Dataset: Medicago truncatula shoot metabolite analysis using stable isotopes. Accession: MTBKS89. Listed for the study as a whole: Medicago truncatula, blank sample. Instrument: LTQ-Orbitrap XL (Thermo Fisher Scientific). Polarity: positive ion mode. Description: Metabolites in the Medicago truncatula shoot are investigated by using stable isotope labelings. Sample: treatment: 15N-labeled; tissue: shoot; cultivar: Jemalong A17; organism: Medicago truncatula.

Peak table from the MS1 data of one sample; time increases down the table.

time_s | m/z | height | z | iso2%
736 | 393.137 | 1.1e5 | - | -
736 | 371.316 | 1.1e5 | - | -
738 | 158.081 | 4.9e5 | 1 | 6
738 | 159.078 | 3.9e5 | 1 | -
738 | 180.063 | 1.4e5 | - | -
738 | 133.105 | 1.2e5 | - | -
740 | 135.055 | 5.5e5 | - | -
740 | 296.171 | 2.2e5 | 1 | -
740 | 273.095 | 1.7e5 | - | -
740 | 268.139 | 1.6e5 | - | -
742 | 269.161 | 2.3e5 | 1 | -
742 | 767.246 | 1.9e5 | 1 | -
742 | 784.273 | 1.4e5 | 1 | -
747 | 189.053 | 2.6e5 | 1 | -
747 | 188.056 | 2.2e5 | - | -
749 | 316.086 | 5.1e5 | - | -
749 | 318.081 | 1.6e5 | - | -
749 | 315.587 | 1.6e5 | - | -
749 | 631.164 | 1.2e5 | - | -
751 | 633.158 | 4.0e5 | - | -
751 | 632.161 | 3.0e5 | - | -
751 | 472.128 | 2.1e5 | - | -
751 | 320.134 | 1.4e5 | - | -
751 | 471.629 | 1.4e5 | - | -
751 | 321.131 | 1.4e5 | - | -
752 | 241.155 | 3.3e5 | - | -
752 | 388.136 | 2.9e5 | - | -
752 | 242.152 | 2.1e5 | 1 | 30
752 | 239.113 | 1.2e5 | - | -
754 | 493.169 | 4.9e5 | 1 | -
754 | 243.149 | 4.9e5 | 1 | -
754 | 182.081 | 3.8e5 | 1 | 48
754 | 165.055 | 2.0e5 | - | -
754 | 284.171 | 1.6e5 | - | -
758 | 249.061 | 2.8e5 | 1 | -
758 | 216.063 | 2.1e5 | - | -
760 | 215.066 | 3.4e5 | 1 | 38
760 | 442.193 | 2.2e5 | - | -
760 | 347.158 | 1.9e5 | - | -
762 | 176.092 | 3.1e5 | - | -
762 | 133.101 | 2.5e5 | - | -
762 | 133.102 | 2.2e5 | - | -
765 | 643.170 | 7.9e5 | 1 | 5
765 | 139.089 | 5.7e5 | 1 | -
765 | 621.188 | 5.7e5 | 1 | -
765 | 175.026 | 5.3e5 | 2 | -
765 | 330.071 | 5.2e5 | 2 | -
765 | 121.065 | 4.3e5 | 1 | -
765 | 659.135 | 3.9e5 | 1 | -
765 | 349.054 | 3.7e5 | 1 | 9
765 | 349.045 | 3.5e5 | 1 | 9
765 | 329.122 | 3.4e5 | - | -
765 | 231.050 | 2.6e5 | 1 | -
765 | 184.031 | 2.5e5 | - | -
765 | 449.179 | 2.3e5 | - | -
765 | 195.539 | 2.2e5 | 2 | -
765 | 664.230 | 1.9e5 | 1 | -
765 | 127.039 | 1.7e5 | - | -
765 | 300.166 | 1.3e5 | 1 | -
765 | 355.062 | 1.3e5 | - | -
767 | 333.111 | 4.1e5 | 1 | -
767 | 271.096 | 2.9e5 | - | -
767 | 332.114 | 2.3e5 | 1 | 25
767 | 242.055 | 1.3e5 | - | -
767 | 331.117 | 1.2e5 | - | -
773 | 666.246 | 4.8e5 | 1 | 5
773 | 649.220 | 3.6e5 | 1 | 5
773 | 237.087 | 2.9e5 | 1 | 29
773 | 671.202 | 1.9e5 | 1 | -
773 | 451.193 | 1.5e5 | - | -
775 | 323.093 | 3.1e5 | - | -
775 | 166.555 | 2.7e5 | 2 | -
775 | 647.173 | 2.4e5 | 1 | -
775 | 646.177 | 1.7e5 | - | -
775 | 325.088 | 1.4e5 | - | -
775 | 527.232 | 1.2e5 | 1 | -
779 | 298.186 | 6.9e5 | 1 | -
779 | 217.107 | 5.4e5 | 1 | -
779 | 337.081 | 1.6e5 | 1 | -
781 | 269.092 | 1.2e5 | - | -
785 | 135.055 | 5.2e5 | - | -
785 | 289.084 | 4.1e5 | 1 | -
785 | 288.087 | 2.1e5 | - | -
785 | 232.980 | 1.3e5 | - | -
787 | 273.076 | 1.1e5 | - | -
791 | 273.095 | 2.4e5 | 1 | 7
793 | 284.134 | 3.2e5 | 1 | -
793 | 268.139 | 2.5e5 | 1 | -
793 | 296.171 | 2.4e5 | 1 | -
793 | 289.090 | 1.6e5 | 1 | -
796 | 173.073 | 2.5e5 | - | -
796 | 172.076 | 1.1e5 | - | -
798 | 243.126 | 1.4e5 | - | -
800 | 135.055 | 5.0e5 | - | -
800 | 358.208 | 1.4e5 | 1 | -
800 | 160.108 | 1.3e5 | - | -
802 | 203.082 | 6.3e5 | 1 | 50
802 | 237.087 | 4.9e5 | 1 | 27
806 | 222.089 | 7.6e5 | 1 | 16
806 | 204.079 | 2.3e5 | 1 | 13
806 | 175.087 | 1.5e5 | - | -
807 | 418.135 | 4.7e5 | - | -
807 | 419.132 | 3.6e5 | 1 | -
809 | 287.110 | 3.1e5 | 1 | -
809 | 196.155 | 2.1e5 | 1 | -
809 | 229.107 | 1.6e5 | 1 | -
809 | 310.186 | 1.2e5 | - | -
811 | 402.198 | 2.4e5 | 1 | -
813 | 798.289 | 2.8e5 | 1 | 9
813 | 781.262 | 2.2e5 | 1 | 12
813 | 803.244 | 1.5e5 | 1 | 8
813 | 410.108 | 1.4e5 | 2 | -
815 | 348.129 | 2.1e5 | 1 | -
818 | 167.013 | 3.1e5 | - | -
818 | 321.106 | 2.2e5 | 1 | -
822 | 298.150 | 1.5e5 | 1 | -
826 | 160.555 | 4.2e5 | - | -
826 | 151.549 | 3.6e5 | 2 | -
826 | 173.563 | 1.5e5 | - | -
828 | 312.202 | 6.7e5 | 1 | -
828 | 284.171 | 5.8e5 | 1 | -
828 | 287.110 | 4.8e5 | 1 | -
828 | 310.186 | 3.8e5 | 1 | -
828 | 105.091 | 2.4e5 | - | -
828 | 264.105 | 2.2e5 | - | -
830 | 307.070 | 4.2e5 | 1 | -
830 | 375.160 | 3.0e5 | 2 | -
830 | 486.215 | 1.8e5 | 2 | -
832 | 160.555 | 6.6e5 | 2 | -
832 | 151.549 | 6.5e5 | 2 | -
832 | 575.258 | 6.3e5 | 2 | -
832 | 529.181 | 5.5e5 | 1 | -
832 | 172.063 | 4.5e5 | 2 | -
832 | 145.050 | 3.8e5 | 1 | -
832 | 498.140 | 3.5e5 | 1 | -
832 | 469.187 | 2.8e5 | 1 | -
832 | 546.171 | 2.5e5 | 1 | -
832 | 489.193 | 2.4e5 | 1 | -
832 | 268.176 | 2.0e5 | 1 | -
832 | 472.188 | 1.7e5 | - | -
832 | 288.074 | 1.7e5 | - | -
832 | 361.133 | 1.6e5 | - | -
832 | 322.035 | 1.3e5 | - | -
832 | 267.082 | 1.3e5 | 1 | -
834 | 289.072 | 3.3e5 | 1 | -
834 | 237.087 | 2.1e5 | 1 | 58
834 | 313.088 | 1.1e5 | 1 | -
838 | 342.141 | 7.7e5 | 1 | 27
838 | 135.055 | 4.8e5 | - | -
838 | 195.088 | 4.6e5 | - | -
838 | 345.132 | 3.7e5 | - | -
838 | 343.138 | 2.3e5 | 1 | -
838 | 265.144 | 1.2e5 | - | -
840 | 459.157 | 1.9e5 | - | -
840 | 458.160 | 1.7e5 | - | -
844 | 300.166 | 5.3e5 | 1 | -
844 | 373.127 | 2.5e5 | - | -
844 | 121.086 | 1.2e5 | - | -
846 | 157.029 | 4.7e5 | - | -
846 | 301.105 | 4.2e5 | 1 | 12
846 | 273.077 | 3.6e5 | 1 | -
846 | 158.081 | 3.3e5 | - | -
846 | 320.134 | 2.5e5 | - | -
846 | 156.032 | 2.2e5 | - | -
846 | 272.080 | 1.7e5 | - | -
846 | 342.116 | 1.7e5 | 1 | -
846 | 139.052 | 1.3e5 | - | -
846 | 295.059 | 1.2e5 | - | -
846 | 117.055 | 1.1e5 | - | -
850 | 253.129 | 7.4e5 | 1 | -
850 | 195.088 | 5.0e5 | - | -
850 | 167.013 | 3.2e5 | 1 | -
850 | 102.034 | 2.7e5 | - | -
850 | 267.144 | 2.0e5 | 1 | -
850 | 166.555 | 1.2e5 | - | -
850 | 289.126 | 1.1e5 | - | -
852 | 232.980 | 5.4e5 | - | -
852 | 158.962 | 4.4e5 | - | -
852 | 111.020 | 2.1e5 | - | -
852 | 325.113 | 1.8e5 | - | -
852 | 227.983 | 1.7e5 | - | -
852 | 347.095 | 1.5e5 | - | -
852 | 199.988 | 1.4e5 | - | -
852 | 236.939 | 1.4e5 | - | -
854 | 263.085 | 2.3e5 | 1 | -
854 | 262.088 | 2.2e5 | 1 | 10
854 | 289.131 | 2.0e5 | 1 | -
854 | 372.151 | 1.5e5 | 1 | -
854 | 340.197 | 1.4e5 | 1 | -
854 | 459.157 | 1.2e5 | - | -
854 | 261.091 | 1.2e5 | - | -
856 | 354.176 | 1.9e5 | - | -
856 | 328.161 | 1.8e5 | - | -
856 | 333.116 | 1.1e5 | - | -
859 | 308.134 | 1.9e5 | 1 | -
861 | 369.140 | 4.6e5 | 1 | 17
861 | 386.166 | 3.7e5 | 1 | -
861 | 391.122 | 2.5e5 | 1 | -
861 | 120.021 | 1.6e5 | - | -
861 | 202.987 | 1.4e5 | - | -
861 | 351.129 | 1.1e5 | 1 | -
863 | 298.150 | 1.1e5 | - | -
865 | 319.137 | 7.5e5 | 1 | -
865 | 297.155 | 5.4e5 | 1 | -
865 | 342.213 | 4.1e5 | 1 | -
865 | 312.129 | 4.0e5 | 1 | -
865 | 144.048 | 2.9e5 | - | -
865 | 135.102 | 1.9e5 | - | -
865 | 317.085 | 1.4e5 | - | -
867 | 275.110 | 5.1e5 | 1 | -
867 | 342.140 | 5.0e5 | 1 | -
867 | 135.055 | 4.3e5 | - | -
867 | 270.155 | 3.7e5 | 1 | -
867 | 307.103 | 1.8e5 | 1 | -
867 | 289.092 | 1.4e5 | 1 | -
870 | 195.088 | 4.8e5 | - | -
870 | 167.084 | 3.3e5 | - | -
870 | 166.087 | 2.5e5 | 1 | -
870 | 320.109 | 2.5e5 | 1 | -
870 | 347.095 | 2.3e5 | 1 | -
870 | 325.113 | 1.5e5 | 1 | -
870 | 325.150 | 1.2e5 | - | -
872 | 322.114 | 5.1e5 | 1 | -
872 | 102.034 | 2.9e5 | - | -
872 | 247.090 | 2.0e5 | - | -
872 | 372.187 | 2.0e5 | - | -
872 | 402.234 | 1.5e5 | 1 | -
872 | 327.069 | 1.5e5 | 1 | -
872 | 246.093 | 1.3e5 | - | -
874 | 438.144 | 1.8e5 | - | -
874 | 696.199 | 1.1e5 | 1 | -
878 | 308.134 | 7.8e5 | 1 | -
878 | 313.090 | 5.6e5 | 1 | -
878 | 452.177 | 4.6e5 | 1 | -
878 | 336.166 | 1.7e5 | 1 | -
878 | 182.071 | 1.5e5 | - | -
878 | 185.544 | 1.5e5 | - | -
878 | 111.044 | 1.4e5 | - | -
878 | 273.097 | 1.3e5 | - | -
878 | 457.132 | 1.2e5 | - | -
885 | 305.077 | 2.3e5 | 1 | 16
887 | 167.013 | 3.4e5 | - | -
887 | 158.003 | 2.4e5 | - | -
889 | 166.086 | 4.1e5 | - | -
889 | 348.148 | 1.5e5 | - | -
892 | 121.078 | 3.8e5 | - | -
892 | 237.087 | 3.5e5 | 1 | 51
892 | 120.081 | 1.9e5 | - | -
893 | 342.213 | 2.5e5 | - | -
893 | 314.181 | 1.7e5 | - | -
893 | 135.102 | 1.2e5 | - | -
895 | 416.213 | 3.8e5 | 1 | -
896 | 125.986 | 3.1e5 | - | -
896 | 289.092 | 2.7e5 | - | -
896 | 462.234 | 2.2e5 | - | -
896 | 167.072 | 1.9e5 | - | -
896 | 413.184 | 1.9e5 | 1 | -
896 | 311.074 | 1.7e5 | - | -
896 | 167.062 | 1.6e5 | - | -
896 | 457.184 | 1.5e5 | - | -
896 | 505.205 | 1.5e5 | - | -
896 | 492.190 | 1.3e5 | - | -
896 | 349.093 | 1.3e5 | - | -
898 | 149.060 | 7.2e5 | 1 | -
898 | 332.163 | 6.5e5 | 1 | 17
898 | 564.266 | 6.2e5 | - | -
898 | 333.160 | 4.9e5 | 1 | -
898 | 421.169 | 4.2e5 | 1 | -
898 | 463.231 | 3.6e5 | 1 | -
898 | 131.049 | 3.5e5 | - | -
898 | 493.188 | 2.4e5 | - | -
898 | 251.036 | 2.1e5 | - | -
898 | 536.186 | 1.9e5 | 1 | 23
898 | 331.166 | 1.4e5 | - | -
898 | 250.039 | 1.3e5 | - | -
898 | 433.221 | 1.2e5 | - | -
898 | 547.180 | 1.2e5 | - | -
898 | 370.110 | 1.2e5 | - | -
898 | 557.361 | 1.2e5 | 1 | -
898 | 149.073 | 1.2e5 | - | -
900 | 167.094 | 4.1e5 | - | -
900 | 103.054 | 4.1e5 | - | -
900 | 488.167 | 3.9e5 | - | -
900 | 167.074 | 3.9e5 | - | -
900 | 167.076 | 3.2e5 | 1 | -
900 | 167.097 | 2.5e5 | - | -
900 | 166.095 | 2.0e5 | - | -
900 | 166.077 | 2.0e5 | - | -
900 | 166.080 | 1.9e5 | 2 | -
900 | 166.079 | 1.7e5 | 2 | -
900 | 167.069 | 1.7e5 | - | -
900 | 167.100 | 1.5e5 | - | -
900 | 107.049 | 1.3e5 | - | -
900 | 166.099 | 1.2e5 | - | -
901 | 548.248 | 2.4e5 | - | -
901 | 345.070 | 2.1e5 | 1 | 14
901 | 166.093 | 1.7e5 | - | -
901 | 167.105 | 1.4e5 | - | -
903 | 521.227 | 3.4e5 | - | -
903 | 382.171 | 3.0e5 | - | -
903 | 404.153 | 1.6e5 | - | -
903 | 522.224 | 1.5e5 | - | -
903 | 520.230 | 1.1e5 | - | -
904 | 356.148 | 4.7e5 | 1 | 13
904 | 187.542 | 4.2e5 | 2 | -
904 | 231.050 | 3.0e5 | - | -
904 | 127.039 | 1.7e5 | - | -
904 | 379.055 | 1.5e5 | - | -
904 | 611.181 | 1.5e5 | - | -
904 | 176.034 | 1.5e5 | - | -
904 | 467.188 | 1.3e5 | - | -
904 | 333.050 | 1.3e5 | - | -
904 | 314.076 | 1.2e5 | - | -
906 | 135.055 | 4.6e5 | - | -
906 | 342.213 | 3.2e5 | - | -
906 | 277.092 | 2.9e5 | 1 | -
906 | 340.161 | 2.1e5 | 1 | -
906 | 314.181 | 2.0e5 | 1 | -
906 | 377.133 | 1.4e5 | - | -
908 | 297.155 | 1.1e5 | 1 | -
909 | 201.089 | 6.0e5 | 1 | -
909 | 230.139 | 2.6e5 | 1 | -
909 | 398.203 | 1.5e5 | 1 | -
909 | 231.136 | 1.2e5 | - | -
911 | 235.144 | 1.4e5 | - | -
911 | 386.166 | 1.3e5 | 1 | -
913 | 240.181 | 3.4e5 | 1 | -
913 | 513.166 | 3.0e5 | 1 | -
913 | 222.074 | 2.2e5 | - | -
913 | 195.123 | 2.1e5 | - | -
913 | 512.169 | 1.7e5 | - | -
913 | 209.092 | 1.7e5 | 1 | 39
913 | 223.071 | 1.4e5 | - | -
913 | 160.550 | 1.3e5 | - | -
913 | 221.128 | 1.1e5 | - | -
915 | 416.374 | 1.2e5 | - | -
917 | 237.087 | 3.3e5 | 1 | 39
917 | 389.101 | 2.2e5 | 1 | -
919 | 344.138 | 4.0e5 | 1 | 6
919 | 349.093 | 3.0e5 | 1 | -
919 | 388.104 | 1.7e5 | - | -
919 | 387.107 | 1.4e5 | - | -
919 | 386.110 | 1.3e5 | - | -
921 | 320.109 | 6.8e5 | 1 | 6
921 | 321.106 | 3.1e5 | 1 | -
921 | 127.052 | 1.7e5 | - | -
925 | 377.132 | 4.3e5 | 1 | 37
925 | 378.129 | 1.8e5 | - | -
925 | 337.140 | 1.3e5 | 1 | -
928 | 392.101 | 4.8e5 | 1 | -
928 | 312.166 | 2.5e5 | 1 | -
928 | 229.097 | 1.9e5 | 1 | -
928 | 317.121 | 1.2e5 | - | -
930 | 319.137 | 6.4e5 | 1 | -
930 | 243.097 | 6.4e5 | 1 | -
930 | 341.098 | 6.3e5 | 1 | -
930 | 336.142 | 6.2e5 | 1 | -
930 | 242.100 | 5.3e5 | 1 | 10
930 | 342.213 | 3.7e5 | 1 | -
930 | 314.181 | 3.2e5 | 1 | -
930 | 462.208 | 3.2e5 | - | -
930 | 199.548 | 2.3e5 | 2 | -
930 | 463.206 | 2.3e5 | - | -
930 | 297.155 | 2.0e5 | - | -
930 | 335.145 | 1.6e5 | - | -
930 | 340.101 | 1.5e5 | 1 | 60
930 | 188.040 | 1.2e5 | - | -
930 | 156.066 | 1.2e5 | - | -
932 | 307.093 | 6.2e5 | 1 | 9
932 | 157.063 | 5.0e5 | 1 | -
932 | 301.056 | 3.2e5 | 1 | -
932 | 336.093 | 2.5e5 | 1 | -
932 | 266.173 | 1.8e5 | - | -
932 | 341.048 | 1.7e5 | 1 | -
932 | 265.176 | 1.5e5 | - | -
932 | 150.548 | 1.4e5 | - | -
932 | 461.211 | 1.2e5 | - | -
932 | 159.553 | 1.1e5 | - | -
934 | 222.089 | 3.0e5 | 1 | 10
934 | 433.184 | 2.2e5 | 1 | -
935 | 356.156 | 2.7e5 | 1 | -
935 | 339.129 | 2.0e5 | 1 | -
935 | 361.111 | 2.0e5 | 1 | -
935 | 286.105 | 1.1e5 | - | -
937 | 321.118 | 1.8e5 | 1 | -
939 | 449.130 | 5.2e5 | 1 | -
939 | 281.150 | 2.3e5 | 1 | 58
939 | 471.112 | 1.4e5 | 1 | -
939 | 272.208 | 1.1e5 | - | -
941 | 298.150 | 2.0e5 | 1 | -
943 | 235.144 | 1.4e5 | - | -
947 | 220.082 | 4.0e5 | 1 | 17
947 | 326.145 | 2.6e5 | 1 | -
947 | 317.082 | 1.5e5 | - | -
947 | 243.061 | 1.5e5 | - | -
947 | 331.100 | 1.4e5 | - | -
949 | 374.170 | 6.0e5 | - | -
949 | 158.557 | 4.0e5 | 2 | -
949 | 746.236 | 2.3e5 | 1 | 8
949 | 267.144 | 1.9e5 | 1 | -
